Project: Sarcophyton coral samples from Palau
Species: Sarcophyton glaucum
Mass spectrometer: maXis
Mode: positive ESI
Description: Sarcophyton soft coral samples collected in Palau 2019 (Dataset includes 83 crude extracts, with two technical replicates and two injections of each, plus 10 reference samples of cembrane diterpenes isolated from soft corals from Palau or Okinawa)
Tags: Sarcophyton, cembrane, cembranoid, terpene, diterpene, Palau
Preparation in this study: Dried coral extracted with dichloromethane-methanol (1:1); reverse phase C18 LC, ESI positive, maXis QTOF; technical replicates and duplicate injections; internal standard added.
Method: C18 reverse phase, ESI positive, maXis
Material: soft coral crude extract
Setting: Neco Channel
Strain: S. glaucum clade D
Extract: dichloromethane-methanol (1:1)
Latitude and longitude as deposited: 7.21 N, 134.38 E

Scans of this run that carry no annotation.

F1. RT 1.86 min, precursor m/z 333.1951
[m=105.0374 i=61; m=107.0535 i=65; m=119.0554 i=62; m=131.0567 i=61; m=133.0731 i=59; m=143.0581 i=76; m=145.0748 i=100; m=157.0760 i=100; m=159.0913 i=66; m=169.0779 i=72; m=171.0940 i=83; m=195.0947 i=69; m=209.1124 i=72; m=211.1280 i=61]

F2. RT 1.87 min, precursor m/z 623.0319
[m=289.9295 i=5; m=331.9433 i=8; m=351.9497 i=6; m=393.9633 i=17; m=413.9688 i=12; m=415.9658 i=11; m=455.9814 i=17; m=457.9769 i=7; m=475.9897 i=19; m=477.9847 i=33; m=540.0042 i=86; m=541.0029 i=10; m=558.0150 i=28; m=623.0315 i=100]

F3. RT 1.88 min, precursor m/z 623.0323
[m=269.9209 i=5; m=331.9434 i=11; m=351.9515 i=7; m=393.9627 i=17; m=413.9702 i=13; m=415.9658 i=9; m=455.9819 i=16; m=457.9790 i=5; m=475.9877 i=20; m=477.9844 i=33; m=540.0043 i=80; m=541.0059 i=10; m=558.0136 i=31; m=623.0316 i=100]

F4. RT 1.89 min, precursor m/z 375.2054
[m=91.0206 i=8; m=131.0583 i=7; m=147.0539 i=8; m=157.0759 i=7; m=159.0904 i=8; m=175.0492 i=6; m=175.0901 i=7; m=177.0646 i=6; m=301.1650 i=32; m=302.1699 i=7; m=341.1625 i=10; m=355.1908 i=6; m=373.1899 i=28; m=375.2048 i=100]

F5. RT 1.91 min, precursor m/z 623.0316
[m=289.9289 i=6; m=331.9428 i=10; m=351.9503 i=8; m=393.9629 i=20; m=413.9708 i=12; m=415.9644 i=13; m=455.9809 i=16; m=457.9783 i=6; m=475.9889 i=19; m=477.9839 i=36; m=540.0031 i=94; m=541.0057 i=8; m=558.0154 i=29; m=623.0312 i=100]

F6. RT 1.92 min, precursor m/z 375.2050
[m=105.0371 i=11; m=129.0392 i=6; m=143.0585 i=6; m=145.0770 i=8; m=159.0924 i=7; m=161.0709 i=7; m=173.0721 i=7; m=183.0969 i=7; m=189.0732 i=6; m=300.2249 i=7; m=301.1642 i=34; m=357.1925 i=9; m=373.1898 i=36; m=375.2044 i=100]

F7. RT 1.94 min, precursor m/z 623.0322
[m=289.9298 i=6; m=331.9418 i=11; m=351.9499 i=8; m=393.9628 i=20; m=413.9705 i=11; m=415.9665 i=12; m=455.9820 i=16; m=457.9779 i=6; m=475.9891 i=19; m=477.9848 i=33; m=540.0036 i=83; m=541.0056 i=10; m=558.0147 i=31; m=623.0319 i=100]

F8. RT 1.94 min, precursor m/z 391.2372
[m=93.0361 i=4; m=107.0521 i=4; m=109.0336 i=5; m=131.0585 i=8; m=133.0739 i=6; m=171.0940 i=5; m=177.0657 i=55; m=178.0673 i=7; m=207.0795 i=20; m=283.1339 i=4; m=331.1799 i=4; m=371.1764 i=4; m=389.1829 i=20; m=391.2363 i=100]

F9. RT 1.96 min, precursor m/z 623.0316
[m=289.9281 i=6; m=331.9424 i=10; m=351.9500 i=8; m=393.9628 i=17; m=413.9699 i=10; m=415.9636 i=11; m=455.9836 i=20; m=457.9771 i=6; m=475.9891 i=21; m=477.9853 i=29; m=540.0037 i=80; m=541.0056 i=11; m=558.0146 i=26; m=623.0314 i=100]

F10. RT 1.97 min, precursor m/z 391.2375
[m=109.0718 i=4; m=119.0544 i=5; m=131.0569 i=4; m=145.0748 i=7; m=171.0935 i=6; m=177.0651 i=23; m=195.0957 i=6; m=207.0764 i=6; m=223.1343 i=4; m=235.1222 i=4; m=373.1891 i=5; m=389.1868 i=19; m=389.2226 i=15; m=391.2360 i=100]

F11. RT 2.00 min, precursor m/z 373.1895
[m=109.0703 i=9; m=161.0729 i=9; m=213.1050 i=9; m=226.0828 i=10; m=269.1371 i=9; m=301.1593 i=28; m=327.1408 i=20; m=341.1676 i=12; m=354.1646 i=9; m=355.1811 i=9; m=356.2476 i=12; m=357.1949 i=9; m=371.1727 i=74; m=373.1888 i=100]

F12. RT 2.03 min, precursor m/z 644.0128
[m=289.1321 i=7; m=325.2028 i=100; m=326.2068 i=31; m=327.2186 i=40; m=329.1201 i=8; m=339.1859 i=19; m=341.1536 i=13; m=341.1979 i=48; m=342.2022 i=16; m=343.2158 i=11; m=355.1747 i=7; m=361.1919 i=7; m=602.0220 i=12; m=644.0084 i=21]

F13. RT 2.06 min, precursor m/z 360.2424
[m=93.0359 i=22; m=107.0538 i=46; m=109.0705 i=27; m=119.0579 i=28; m=133.0744 i=21; m=145.0742 i=34; m=147.0880 i=27; m=155.0615 i=23; m=183.0954 i=30; m=185.1121 i=26; m=197.1116 i=30; m=341.1952 i=25; m=358.1985 i=52; m=360.2384 i=100]

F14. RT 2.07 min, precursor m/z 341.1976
[m=95.0162 i=8; m=107.0535 i=8; m=119.0550 i=14; m=121.0700 i=10; m=133.0711 i=12; m=135.0519 i=7; m=147.0900 i=8; m=163.1192 i=12; m=165.0662 i=9; m=171.0892 i=9; m=173.1154 i=7; m=339.1473 i=8; m=339.1795 i=15; m=341.1965 i=100]

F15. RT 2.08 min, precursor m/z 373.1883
[m=84.9929 i=20; m=95.0532 i=13; m=120.9458 i=11; m=133.0703 i=12; m=135.0878 i=11; m=287.1099 i=20; m=297.1938 i=15; m=327.1436 i=35; m=353.9569 i=12; m=355.1753 i=16; m=355.9464 i=12; m=357.1959 i=20; m=371.1731 i=52; m=373.1880 i=100]

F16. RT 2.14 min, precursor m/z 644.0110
[m=265.1155 i=6; m=325.2003 i=100; m=326.2033 i=32; m=327.2155 i=41; m=328.2152 i=8; m=329.1925 i=8; m=339.1789 i=33; m=340.1879 i=9; m=341.1986 i=63; m=342.2014 i=21; m=345.1871 i=8; m=357.1921 i=15; m=602.0266 i=14; m=644.0131 i=25]

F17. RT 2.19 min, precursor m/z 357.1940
[m=107.0548 i=4; m=119.0567 i=8; m=121.0721 i=6; m=135.0525 i=4; m=145.0725 i=7; m=147.0881 i=6; m=155.0572 i=6; m=169.0742 i=9; m=185.1101 i=10; m=220.1067 i=5; m=339.1855 i=6; m=355.1764 i=43; m=355.2145 i=46; m=357.1925 i=100]

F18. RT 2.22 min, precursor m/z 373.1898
[m=119.0542 i=10; m=133.0715 i=12; m=157.0776 i=10; m=169.0785 i=13; m=247.9160 i=12; m=327.1411 i=20; m=341.1608 i=12; m=355.9389 i=14; m=356.2502 i=30; m=357.1921 i=11; m=357.2457 i=9; m=371.1733 i=24; m=371.2118 i=11; m=373.1896 i=100]

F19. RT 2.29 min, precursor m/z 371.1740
[m=93.0365 i=10; m=143.0570 i=9; m=161.0701 i=7; m=187.0521 i=7; m=215.1219 i=7; m=243.0822 i=7; m=257.0959 i=10; m=327.1470 i=20; m=341.1582 i=11; m=343.1791 i=12; m=354.1707 i=10; m=369.1582 i=15; m=369.1917 i=17; m=371.1740 i=100]

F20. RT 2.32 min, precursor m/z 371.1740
[m=93.0379 i=7; m=105.0378 i=7; m=118.9544 i=7; m=187.0521 i=9; m=297.1351 i=7; m=299.1153 i=7; m=327.1442 i=16; m=327.1829 i=11; m=339.1438 i=10; m=341.1568 i=9; m=343.1806 i=8; m=354.1700 i=27; m=355.1753 i=7; m=371.1730 i=100]

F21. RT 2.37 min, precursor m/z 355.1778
[m=81.0323 i=3; m=91.0195 i=4; m=120.0594 i=2; m=121.0362 i=3; m=121.0711 i=4; m=133.0704 i=4; m=145.0720 i=3; m=151.0826 i=4; m=157.0777 i=3; m=171.0931 i=2; m=182.0819 i=3; m=279.1307 i=3; m=353.1633 i=3; m=355.1771 i=100]

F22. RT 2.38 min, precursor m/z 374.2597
[m=81.0345 i=13; m=95.0528 i=11; m=105.0377 i=10; m=107.0544 i=11; m=119.0541 i=10; m=121.0717 i=20; m=135.0527 i=10; m=145.0734 i=14; m=157.0757 i=14; m=169.0763 i=10; m=173.0718 i=10; m=189.0702 i=10; m=372.1752 i=11; m=374.2578 i=100]

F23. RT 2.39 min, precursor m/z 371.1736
[m=107.0550 i=18; m=131.0539 i=15; m=133.0740 i=12; m=135.0908 i=11; m=159.0550 i=16; m=173.0332 i=46; m=175.0860 i=17; m=187.0445 i=13; m=203.0837 i=14; m=257.0971 i=31; m=309.1697 i=12; m=369.1604 i=20; m=369.1917 i=13; m=371.1726 i=100]

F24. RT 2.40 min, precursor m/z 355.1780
[m=119.0553 i=15; m=121.0726 i=10; m=130.9727 i=6; m=135.0889 i=7; m=137.0646 i=6; m=147.0905 i=8; m=159.0902 i=6; m=161.0702 i=7; m=173.1060 i=10; m=201.1052 i=13; m=211.1267 i=7; m=339.1834 i=6; m=353.1615 i=11; m=355.1782 i=100]

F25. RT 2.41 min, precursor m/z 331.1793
[m=93.0354 i=65; m=105.0382 i=80; m=107.0538 i=80; m=119.0555 i=99; m=131.0575 i=72; m=133.0730 i=62; m=135.0522 i=85; m=143.0577 i=61; m=145.0743 i=100; m=149.0702 i=72; m=157.0759 i=64; m=161.0707 i=84; m=171.0930 i=65; m=177.0676 i=89]

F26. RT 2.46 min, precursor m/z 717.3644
[m=173.0338 i=9; m=189.0673 i=8; m=257.0993 i=19; m=271.1159 i=8; m=339.1461 i=13; m=353.1626 i=20; m=354.1692 i=15; m=369.1580 i=61; m=370.1652 i=68; m=371.1729 i=100; m=372.1765 i=18; m=373.1890 i=17; m=647.3166 i=8; m=717.3640 i=9]

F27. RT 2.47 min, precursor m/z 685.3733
[m=173.0357 i=1; m=339.1826 i=11; m=340.1833 i=1; m=341.1989 i=14; m=355.1810 i=2; m=355.2174 i=2; m=357.1937 i=2; m=369.1555 i=5; m=370.1646 i=2; m=371.1734 i=4; m=372.1761 i=1; m=373.1875 i=2; m=387.1674 i=1; m=685.3737 i=100]

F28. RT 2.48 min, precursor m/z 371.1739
[m=173.0335 i=14; m=257.0974 i=18; m=301.1254 i=6; m=309.1690 i=4; m=325.1298 i=100; m=326.1334 i=16; m=339.1452 i=16; m=371.1737 i=22]

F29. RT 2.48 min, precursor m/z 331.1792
[m=105.0378 i=88; m=107.0538 i=69; m=119.0550 i=97; m=121.0718 i=74; m=133.0728 i=84; m=135.0521 i=76; m=143.0581 i=64; m=145.0742 i=93; m=157.0753 i=66; m=159.0918 i=80; m=161.0710 i=87; m=171.0928 i=66; m=177.0686 i=100; m=185.1099 i=84]

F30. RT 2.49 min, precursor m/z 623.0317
[m=289.9284 i=4; m=331.9430 i=11; m=351.9489 i=6; m=393.9624 i=20; m=413.9684 i=12; m=415.9648 i=11; m=455.9819 i=17; m=457.9767 i=5; m=475.9899 i=18; m=477.9849 i=33; m=540.0036 i=86; m=541.0082 i=9; m=558.0141 i=26; m=623.0316 i=100]

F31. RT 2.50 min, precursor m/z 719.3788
[m=325.1295 i=54; m=326.1325 i=10; m=339.1452 i=7; m=353.1621 i=7; m=354.1699 i=4; m=369.1583 i=13; m=370.1649 i=8; m=371.1736 i=100; m=372.1772 i=23; m=373.1882 i=21; m=375.2046 i=4; m=389.1855 i=5]

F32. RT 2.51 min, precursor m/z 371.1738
[m=325.1291 i=100; m=326.1322 i=16; m=339.1457 i=14; m=371.1747 i=9]

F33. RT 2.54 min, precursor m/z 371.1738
[m=325.1295 i=100; m=326.1324 i=15; m=339.1447 i=15; m=371.1731 i=9]

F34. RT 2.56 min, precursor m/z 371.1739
[m=325.1296 i=100; m=326.1330 i=11; m=327.1379 i=4; m=339.1460 i=12; m=369.1574 i=5; m=371.1742 i=18]

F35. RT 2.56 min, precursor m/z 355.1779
[m=81.0356 i=5; m=105.0367 i=5; m=109.0678 i=5; m=119.0548 i=8; m=131.0574 i=8; m=133.0731 i=5; m=143.0607 i=5; m=155.0579 i=5; m=159.0929 i=6; m=161.0721 i=5; m=171.0956 i=5; m=175.0851 i=7; m=227.1613 i=5; m=355.1776 i=100]

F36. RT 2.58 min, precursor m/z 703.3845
[m=325.1291 i=26; m=341.2004 i=8; m=355.1778 i=100; m=355.2108 i=40; m=356.1821 i=23; m=356.2182 i=10; m=357.1930 i=27; m=359.2078 i=8; m=369.1571 i=49; m=370.1618 i=13; m=371.1730 i=63; m=372.1778 i=10; m=373.1898 i=32; m=375.2052 i=11]

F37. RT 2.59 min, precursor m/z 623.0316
[m=289.9278 i=6; m=331.9408 i=11; m=351.9495 i=8; m=393.9626 i=17; m=413.9714 i=12; m=415.9641 i=11; m=455.9810 i=15; m=457.9775 i=5; m=475.9890 i=15; m=477.9842 i=34; m=540.0034 i=90; m=541.0056 i=12; m=558.0141 i=26; m=623.0311 i=100]

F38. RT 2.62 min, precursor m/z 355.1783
[m=81.0338 i=1; m=91.0199 i=1; m=133.0715 i=2; m=157.0724 i=2; m=159.0172 i=2; m=160.0258 i=2; m=171.0914 i=2; m=173.0753 i=1; m=174.0424 i=1; m=202.0744 i=2; m=211.1275 i=1; m=337.1666 i=1; m=353.1664 i=2; m=355.1777 i=100]

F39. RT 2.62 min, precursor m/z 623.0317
[m=289.9303 i=5; m=331.9426 i=8; m=351.9516 i=6; m=353.9445 i=4; m=393.9625 i=15; m=413.9691 i=9; m=415.9653 i=10; m=455.9809 i=15; m=475.9882 i=14; m=477.9853 i=25; m=540.0032 i=80; m=541.0061 i=9; m=558.0150 i=23; m=623.0312 i=100]

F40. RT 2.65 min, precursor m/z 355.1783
[m=84.9251 i=5; m=91.0206 i=7; m=93.0364 i=10; m=105.0379 i=8; m=117.0374 i=7; m=119.0536 i=5; m=131.0578 i=6; m=133.0715 i=6; m=145.0741 i=8; m=169.0774 i=6; m=171.0914 i=6; m=337.1653 i=6; m=339.1793 i=6; m=355.1793 i=100]

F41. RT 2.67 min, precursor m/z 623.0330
[m=289.9297 i=7; m=331.9432 i=11; m=351.9505 i=8; m=393.9632 i=22; m=413.9710 i=12; m=415.9662 i=12; m=455.9832 i=21; m=457.9779 i=7; m=475.9886 i=20; m=477.9852 i=34; m=540.0043 i=96; m=541.0076 i=13; m=558.0155 i=34; m=623.0317 i=100]

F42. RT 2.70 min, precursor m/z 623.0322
[m=289.9310 i=6; m=331.9421 i=11; m=351.9506 i=9; m=393.9624 i=20; m=413.9704 i=12; m=415.9657 i=13; m=455.9828 i=14; m=475.9893 i=18; m=477.9860 i=31; m=478.9844 i=5; m=540.0034 i=93; m=541.0051 i=12; m=558.0148 i=28; m=623.0316 i=100]

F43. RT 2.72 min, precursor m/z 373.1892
[m=283.1528 i=17; m=313.1288 i=7; m=325.1301 i=15; m=327.1451 i=100; m=328.1483 i=16; m=341.1613 i=63; m=342.1640 i=12; m=371.1750 i=15; m=373.1892 i=82]

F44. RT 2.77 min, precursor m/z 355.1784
[m=95.0138 i=10; m=105.0368 i=13; m=107.0537 i=15; m=109.0319 i=9; m=119.0545 i=31; m=145.0723 i=11; m=151.0867 i=11; m=157.0753 i=14; m=159.0942 i=18; m=161.0730 i=13; m=169.0736 i=11; m=199.1279 i=10; m=274.1069 i=9; m=355.1772 i=100]

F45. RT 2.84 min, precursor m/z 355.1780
[m=91.0226 i=6; m=93.0374 i=6; m=107.0530 i=13; m=123.0509 i=6; m=125.0659 i=8; m=131.0570 i=10; m=133.0734 i=8; m=145.0736 i=11; m=151.0862 i=6; m=159.0918 i=6; m=161.0703 i=6; m=175.0879 i=6; m=353.1635 i=10; m=355.1762 i=100]

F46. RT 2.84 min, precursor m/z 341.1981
[m=93.0348 i=15; m=95.0510 i=13; m=109.0712 i=11; m=119.0552 i=8; m=145.0732 i=15; m=147.0899 i=14; m=159.0879 i=11; m=161.0688 i=9; m=171.0941 i=9; m=175.1266 i=12; m=183.0917 i=12; m=285.2059 i=12; m=339.1823 i=16; m=341.1993 i=100]

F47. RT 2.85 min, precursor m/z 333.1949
[m=93.0357 i=56; m=105.0376 i=81; m=107.0535 i=66; m=119.0558 i=82; m=121.0711 i=79; m=131.0571 i=66; m=133.0731 i=71; m=135.0527 i=91; m=145.0735 i=81; m=149.0691 i=100; m=157.0764 i=90; m=159.0915 i=94; m=169.0768 i=53; m=171.0927 i=67]

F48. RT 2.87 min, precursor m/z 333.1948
[m=105.0379 i=86; m=107.0536 i=71; m=119.0554 i=100; m=121.0711 i=80; m=131.0572 i=66; m=133.0724 i=77; m=135.0526 i=90; m=143.0587 i=57; m=145.0740 i=85; m=149.0703 i=84; m=157.0753 i=73; m=159.0918 i=76; m=161.0721 i=67; m=183.0937 i=56]

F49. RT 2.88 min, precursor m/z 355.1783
[m=91.0219 i=6; m=95.0527 i=5; m=119.0574 i=8; m=133.0736 i=6; m=135.0551 i=7; m=145.0752 i=6; m=173.1115 i=7; m=191.0165 i=6; m=191.0814 i=5; m=225.0625 i=5; m=339.1876 i=5; m=345.1669 i=5; m=353.1599 i=6; m=355.1774 i=100]

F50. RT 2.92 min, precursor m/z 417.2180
[m=93.0370 i=17; m=107.0535 i=36; m=135.0520 i=29; m=311.1483 i=100; m=312.1521 i=25; m=325.1646 i=35; m=355.1792 i=39; m=357.1945 i=64; m=358.1974 i=20; m=371.1729 i=84; m=372.1740 i=19; m=385.1889 i=30; m=415.2011 i=46; m=417.2156 i=93]

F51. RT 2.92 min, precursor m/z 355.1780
[m=81.0339 i=6; m=93.0362 i=7; m=133.0721 i=7; m=135.0525 i=4; m=145.0741 i=4; m=149.0691 i=4; m=151.0496 i=4; m=157.0772 i=6; m=159.0532 i=4; m=171.0919 i=4; m=185.1114 i=4; m=189.0767 i=4; m=353.1626 i=7; m=355.1772 i=100]

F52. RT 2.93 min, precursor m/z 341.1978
[m=105.0379 i=17; m=109.0706 i=11; m=119.0545 i=9; m=135.0532 i=9; m=145.0733 i=11; m=157.0759 i=9; m=161.0733 i=9; m=171.0895 i=9; m=183.0927 i=9; m=187.1284 i=10; m=189.1079 i=9; m=285.2156 i=9; m=339.1789 i=14; m=341.1965 i=100]

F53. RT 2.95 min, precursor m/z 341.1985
[m=105.0386 i=7; m=119.0551 i=19; m=129.0394 i=8; m=131.0575 i=6; m=135.0543 i=8; m=144.0639 i=7; m=145.0768 i=16; m=157.0746 i=10; m=161.1068 i=9; m=171.0950 i=7; m=227.1585 i=7; m=325.2053 i=6; m=339.1821 i=13; m=341.1980 i=100]

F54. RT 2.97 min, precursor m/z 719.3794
[m=187.0513 i=5; m=243.1178 i=8; m=297.1321 i=7; m=325.1303 i=11; m=339.1462 i=6; m=353.1619 i=39; m=354.1691 i=40; m=355.1736 i=9; m=369.1580 i=9; m=371.1735 i=100; m=372.1761 i=23; m=373.1883 i=18; m=375.2046 i=6]

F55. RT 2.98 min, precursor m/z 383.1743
[m=105.0385 i=29; m=107.0536 i=29; m=119.0532 i=15; m=131.0594 i=17; m=133.0738 i=20; m=135.0530 i=25; m=143.0591 i=25; m=145.0745 i=19; m=147.0901 i=16; m=149.0707 i=19; m=183.0966 i=16; m=197.1092 i=20; m=341.1270 i=16; m=383.1744 i=100]

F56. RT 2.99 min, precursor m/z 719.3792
[m=187.0509 i=6; m=243.1185 i=11; m=297.1328 i=10; m=325.1294 i=15; m=339.1464 i=7; m=353.1617 i=46; m=354.1690 i=45; m=355.1736 i=11; m=369.1582 i=7; m=371.1735 i=100; m=372.1772 i=25; m=373.1894 i=24; m=374.1921 i=4; m=375.2039 i=5]

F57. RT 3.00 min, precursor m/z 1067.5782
[m=353.1621 i=22; m=354.1691 i=13; m=371.1734 i=100; m=372.1763 i=23; m=373.1814 i=4]

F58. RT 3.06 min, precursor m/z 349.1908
[m=95.0507 i=59; m=105.0378 i=77; m=107.0535 i=66; m=119.0552 i=71; m=131.0577 i=57; m=133.0729 i=71; m=135.0517 i=62; m=145.0742 i=79; m=147.0914 i=59; m=157.0765 i=100; m=159.0920 i=69; m=169.0762 i=70; m=173.0731 i=56; m=175.0883 i=60]

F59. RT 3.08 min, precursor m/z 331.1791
[m=105.0375 i=100; m=119.0555 i=96; m=131.0565 i=74; m=133.0726 i=58; m=135.0525 i=65; m=143.0582 i=60; m=145.0743 i=81; m=149.0694 i=66; m=157.0764 i=73; m=159.0916 i=65; m=173.0723 i=66; m=177.0680 i=72; m=183.0944 i=60; m=185.1096 i=56]

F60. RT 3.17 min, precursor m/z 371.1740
[m=93.0358 i=13; m=119.0537 i=9; m=133.0706 i=13; m=159.0934 i=10; m=171.0950 i=8; m=249.0649 i=7; m=273.1337 i=10; m=299.1402 i=8; m=313.1688 i=8; m=329.1967 i=10; m=355.1765 i=17; m=369.1621 i=9; m=369.1921 i=10; m=371.1729 i=100]
